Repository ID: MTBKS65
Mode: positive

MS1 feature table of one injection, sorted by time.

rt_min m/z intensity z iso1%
38.20 539.627 1.5e4 - -
38.20 117.589 1.5e4 - -
38.20 1124.722 9.0e3 - -
38.23 811.904 1.8e4 - -
38.26 607.264 1.4e4 - -
38.26 345.282 1.1e4 - -
38.26 727.349 9.1e3 - -
38.30 188.016 2.2e4 - -
38.30 389.111 1.5e4 - -
38.33 610.274 2.2e4 - -
38.33 315.093 2.0e4 - -
38.33 612.207 1.2e4 - -
38.33 304.646 1.1e4 - -
38.33 540.939 1.0e4 - -
38.33 223.490 9.7e3 - -
38.33 469.339 8.7e3 - -
38.36 405.197 1.5e4 - -
38.36 554.175 1.2e4 - -
38.36 811.877 8.8e3 - -
38.40 249.206 1.8e4 - -
38.40 818.913 1.3e4 - -
38.40 1141.656 1.1e4 - -
38.43 236.181 2.4e4 - -
38.43 309.997 1.6e4 - -
38.43 541.614 1.1e4 - -
38.46 541.280 3.3e4 - -
38.46 380.039 1.7e4 - -
38.46 376.287 8.0e3 - -
38.49 470.356 2.7e4 - -
38.49 559.363 8.7e3 - -
38.49 377.048 8.1e3 - -
38.56 545.943 8.7e3 - -
38.56 540.965 4.7e3 - -
38.59 188.016 1.9e4 - -
38.63 327.271 1.4e4 - -
38.63 579.270 9.7e3 - -
38.66 376.020 1.0e4 - -
38.66 551.330 5.9e3 - -
38.69 381.035 3.2e4 - -
38.69 380.037 1.8e4 - -
